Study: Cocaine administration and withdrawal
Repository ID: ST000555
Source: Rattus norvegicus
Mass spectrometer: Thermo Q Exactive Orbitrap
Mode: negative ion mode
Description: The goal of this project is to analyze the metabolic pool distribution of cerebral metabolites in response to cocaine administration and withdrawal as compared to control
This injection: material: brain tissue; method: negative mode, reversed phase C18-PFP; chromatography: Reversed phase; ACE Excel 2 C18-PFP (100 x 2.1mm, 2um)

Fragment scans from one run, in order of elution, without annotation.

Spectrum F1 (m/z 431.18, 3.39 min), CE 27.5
```text
243.19, 6.65;
273.07, 21.74;
275.25, 16.27;
290.25, 6.41;
305.24, 30.08;
319.08, 66.16;
320.07, 17.69;
349.09, 100.00;
350.17, 24.46;
351.26, 73.29;
352.30, 14.90;
355.19, 19.65;
412.23, 20.04;
413.15, 10.39
```

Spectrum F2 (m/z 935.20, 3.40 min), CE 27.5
```text
539.21, 95.56;
540.38, 21.69;
619.15, 50.68;
620.26, 17.94;
637.28, 100.00;
638.25, 33.47;
822.51, 14.22;
889.68, 9.01;
913.62, 10.57;
917.14, 93.85;
918.08, 29.96;
919.20, 9.63;
924.68, 9.72;
926.23, 60.55
```

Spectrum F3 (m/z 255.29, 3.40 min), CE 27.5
```text
123.94, 2.38;
153.54, 2.89;
154.16, 7.64;
193.17, 81.98;
194.09, 19.36;
210.01, 2.75;
211.18, 5.18;
211.88, 2.05;
237.12, 100.00;
238.21, 16.98;
255.27, 3.69
```

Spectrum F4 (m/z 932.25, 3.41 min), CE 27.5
```text
739.48, 4.80;
775.49, 5.46;
809.86, 4.94;
810.78, 6.26;
820.30, 18.04;
821.10, 23.96;
822.03, 3.51;
900.40, 6.14;
909.10, 3.60;
909.77, 6.77;
914.14, 100.00;
915.10, 41.43;
921.42, 4.32;
923.17, 19.24
```

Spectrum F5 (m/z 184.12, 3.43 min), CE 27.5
```text
69.06, 9.02;
88.96, 47.05;
97.17, 14.54;
109.16, 8.28;
110.90, 9.31;
114.35, 10.11;
121.23, 18.07;
137.84, 11.12;
138.98, 100.00;
139.92, 25.51;
141.02, 35.38;
158.18, 8.62;
165.00, 81.54;
166.97, 29.86
```

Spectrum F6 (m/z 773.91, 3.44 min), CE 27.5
```text
663.42, 15.73;
708.43, 7.71;
714.11, 100.00;
714.77, 38.75;
717.06, 31.93;
718.05, 4.85;
718.80, 15.93;
730.38, 5.61;
741.98, 5.43;
744.00, 11.51;
750.18, 18.12;
754.34, 12.46;
758.52, 41.43;
760.65, 15.21
```

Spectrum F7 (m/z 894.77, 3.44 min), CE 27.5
```text
782.82, 2.47;
796.13, 2.70;
821.84, 2.87;
834.88, 4.16;
840.81, 2.55;
841.47, 3.17;
850.19, 23.74;
856.22, 28.83;
862.07, 10.20;
865.12, 92.04;
871.13, 92.82;
872.13, 2.28;
877.03, 8.92;
880.03, 100.00
```

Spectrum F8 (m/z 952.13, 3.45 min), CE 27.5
```text
898.12, 5.30;
907.20, 18.99;
908.02, 3.33;
913.20, 26.68;
914.07, 4.03;
919.19, 10.68;
922.15, 87.79;
922.90, 16.36;
928.19, 100.00;
928.99, 20.97;
933.88, 5.99;
934.64, 7.08;
937.02, 77.98;
937.99, 5.86
```

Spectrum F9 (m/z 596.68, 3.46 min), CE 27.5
```text
556.51, 2.11;
566.54, 19.14;
570.57, 8.18;
576.56, 100.00;
580.40, 27.69;
581.14, 8.13;
586.45, 54.93
```

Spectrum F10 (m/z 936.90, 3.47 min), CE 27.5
```text
801.35, 2.17;
897.10, 2.46;
905.87, 100.00;
913.15, 3.05;
926.22, 2.60
```

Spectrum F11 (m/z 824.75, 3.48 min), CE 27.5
```text
708.36, 5.09;
709.16, 8.97;
713.60, 7.41;
716.90, 21.20;
717.56, 19.71;
726.25, 12.15;
760.75, 38.99;
764.85, 100.00;
765.59, 94.92;
769.47, 79.44;
803.47, 5.54;
811.12, 20.09;
811.80, 10.11;
815.08, 7.09
```

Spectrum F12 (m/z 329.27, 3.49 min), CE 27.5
```text
116.09, 2.32;
249.12, 2.13;
253.20, 6.70;
254.14, 2.74;
267.28, 3.41;
271.19, 100.00;
272.19, 14.71;
285.22, 4.57;
311.24, 32.89;
312.25, 7.26
```

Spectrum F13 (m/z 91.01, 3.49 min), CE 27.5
```text
59.00, 3.13;
70.94, 5.65;
88.95, 2.24;
90.86, 100.00
```

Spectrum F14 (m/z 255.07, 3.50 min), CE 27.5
```text
74.17, 7.87;
131.01, 9.50;
139.05, 7.92;
140.46, 8.23;
191.94, 13.66;
193.07, 19.78;
209.86, 35.11;
211.15, 77.15;
212.39, 12.34;
222.25, 8.23;
236.08, 18.96;
237.03, 100.00;
239.10, 13.44;
255.19, 85.16
```

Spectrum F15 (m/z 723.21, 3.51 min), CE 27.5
```text
483.93, 2.34;
667.04, 3.47;
688.97, 2.88;
691.97, 2.02;
696.83, 9.04;
703.32, 15.33;
703.95, 3.40;
707.80, 100.00;
709.48, 3.14;
712.09, 8.37;
712.79, 2.36
```

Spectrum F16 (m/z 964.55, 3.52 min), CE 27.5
```text
717.00, 13.64;
717.89, 2.53;
926.30, 2.47;
938.06, 27.56;
938.88, 3.85;
943.64, 70.70;
944.25, 100.00;
946.55, 3.32;
947.18, 4.98;
948.40, 3.14;
949.80, 61.96;
950.64, 13.00;
952.46, 11.03;
953.09, 10.94
```

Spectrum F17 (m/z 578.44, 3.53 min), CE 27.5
```text
473.87, 2.97;
477.95, 12.16;
483.80, 21.79;
484.59, 2.83;
562.57, 18.20;
566.10, 100.00;
567.76, 2.72;
569.44, 15.52
```

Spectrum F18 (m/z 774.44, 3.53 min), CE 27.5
```text
717.06, 3.19;
726.12, 3.91;
754.38, 15.94;
758.66, 100.00;
760.78, 3.34;
762.95, 8.07
```

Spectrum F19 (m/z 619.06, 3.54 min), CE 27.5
```text
477.93, 5.15;
483.84, 9.14;
585.99, 2.09;
603.23, 14.54;
606.65, 100.00;
610.11, 5.07
```

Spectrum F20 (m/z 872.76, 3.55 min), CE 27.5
```text
492.33, 3.58;
780.29, 16.26;
785.73, 5.27;
822.84, 8.00;
828.13, 39.75;
828.73, 66.21;
829.60, 5.26;
834.90, 5.25;
840.38, 4.16;
854.21, 3.43;
854.93, 38.82;
855.59, 12.66;
860.71, 100.00;
861.43, 59.13
```

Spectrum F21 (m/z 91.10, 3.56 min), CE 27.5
```text
58.95, 6.79;
70.99, 6.26;
88.94, 5.40;
90.91, 100.00
```

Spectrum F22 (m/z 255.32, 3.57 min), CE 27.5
```text
74.25, 21.85;
131.06, 45.75;
180.03, 20.58;
180.87, 17.55;
182.25, 15.14;
193.18, 18.32;
211.13, 50.83;
212.12, 100.00;
221.90, 17.96;
223.05, 34.38;
236.09, 31.42;
236.74, 42.48;
237.42, 32.93;
255.19, 69.38
```

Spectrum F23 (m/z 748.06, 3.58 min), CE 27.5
```text
516.86, 11.18;
667.09, 6.29;
688.85, 7.96;
689.59, 4.61;
698.95, 6.65;
703.02, 8.61;
703.67, 77.39;
708.05, 5.59;
710.10, 12.24;
714.52, 100.00;
728.10, 5.71;
732.22, 34.13;
732.87, 44.07;
737.04, 33.47
```

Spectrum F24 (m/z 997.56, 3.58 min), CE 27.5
```text
708.37, 4.45;
766.61, 2.73;
927.95, 3.34;
936.58, 4.45;
937.81, 2.58;
952.74, 6.10;
970.79, 3.22;
977.03, 100.00;
978.07, 3.61;
979.06, 3.25;
981.68, 3.73;
982.78, 58.20;
983.54, 18.68;
985.41, 6.19
```

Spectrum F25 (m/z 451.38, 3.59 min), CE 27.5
```text
225.13, 100.00;
226.08, 12.45;
351.34, 3.02;
367.30, 16.82;
368.30, 3.67;
433.27, 55.08;
434.29, 14.28
```

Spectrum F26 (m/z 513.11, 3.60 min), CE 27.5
```text
424.34, 2.46;
451.43, 100.00;
468.33, 4.11;
469.34, 7.07;
470.29, 2.74;
483.37, 2.28;
495.27, 6.57
```

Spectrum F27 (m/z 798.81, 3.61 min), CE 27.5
```text
708.35, 2.72;
749.68, 4.46;
754.25, 46.95;
755.19, 2.03;
760.77, 10.60;
761.68, 2.68;
765.19, 100.00;
766.80, 4.51;
775.49, 8.39;
776.35, 4.68;
778.98, 2.78;
783.10, 11.21;
783.73, 11.83;
787.64, 17.49
```

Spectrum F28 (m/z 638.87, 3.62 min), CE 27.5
```text
185.02, 9.26;
516.86, 28.12;
595.28, 7.82;
603.18, 100.00;
604.20, 7.14;
608.59, 9.70;
611.97, 51.37;
614.75, 12.35;
618.00, 13.93;
622.57, 7.23;
625.41, 16.04;
626.57, 93.21;
627.39, 10.35;
629.76, 6.85
```

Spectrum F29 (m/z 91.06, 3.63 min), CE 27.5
```text
58.94, 3.22;
70.96, 7.15;
88.94, 2.77;
90.97, 100.00
```

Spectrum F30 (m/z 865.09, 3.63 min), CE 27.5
```text
454.38, 11.54;
606.10, 4.01;
612.97, 14.31;
613.97, 3.89;
632.62, 12.28;
640.52, 5.55;
641.60, 100.00;
642.47, 13.53;
698.90, 6.61;
699.60, 4.31;
765.17, 6.67;
834.55, 5.05;
856.07, 22.23;
857.04, 4.10
```
